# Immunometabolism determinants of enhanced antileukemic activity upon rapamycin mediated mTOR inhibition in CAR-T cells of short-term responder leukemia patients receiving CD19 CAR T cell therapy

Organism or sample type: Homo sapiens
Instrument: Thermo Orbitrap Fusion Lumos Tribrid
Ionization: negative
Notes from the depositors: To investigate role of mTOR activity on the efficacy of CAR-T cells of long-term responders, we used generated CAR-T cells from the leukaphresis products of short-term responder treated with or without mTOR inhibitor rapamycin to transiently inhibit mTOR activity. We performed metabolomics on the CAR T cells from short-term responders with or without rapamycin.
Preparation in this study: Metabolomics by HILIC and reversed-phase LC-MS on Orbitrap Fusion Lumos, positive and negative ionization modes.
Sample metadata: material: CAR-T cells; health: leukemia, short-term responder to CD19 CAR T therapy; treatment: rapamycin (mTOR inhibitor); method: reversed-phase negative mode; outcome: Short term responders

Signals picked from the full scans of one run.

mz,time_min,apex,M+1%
311.2230,14.70,2.4e5,-
375.0260,14.70,2.0e5,-
605.0253,14.70,1.6e5,-
681.0384,14.70,1.5e5,-
776.5542,14.71,2.9e5,-
743.0332,14.71,2.0e5,-
538.9958,14.71,1.9e5,-
853.5788,14.71,1.7e5,-
355.2854,14.72,2.9e5,-
591.0087,14.72,1.9e5,-
155.0714,14.73,1.7e5,-
315.2542,14.74,1.8e5,-
443.0336,14.74,1.8e5,-
697.0472,14.74,1.6e5,-
297.2437,14.75,4.1e5,-
285.1260,14.75,3.0e5,-
752.5562,14.75,1.9e5,-
187.0976,14.75,1.9e5,-
328.9860,14.75,1.6e5,-
285.0164,14.75,1.4e5,-
315.1451,14.77,1.7e5,-
118.9268,14.78,3.7e5,-
492.9927,14.78,1.9e5,-
669.0174,14.78,1.8e5,-
575.0345,14.78,1.7e5,-
599.0143,14.79,1.7e5,-
627.0285,14.79,1.5e5,-
526.9960,14.80,1.8e5,-
503.0340,14.80,1.6e5,-
711.0274,14.82,2.3e5,-
866.5548,14.82,2.1e5,-
581.0052,14.82,1.7e5,-
329.1608,14.82,1.7e5,-
589.0118,14.82,1.5e5,-
572.9981,14.84,1.7e5,-
613.0120,14.84,1.6e5,-
441.0368,14.84,1.5e5,-
597.0554,14.86,2.3e5,-
178.9934,14.86,2.0e5,-
609.0177,14.86,1.8e5,-
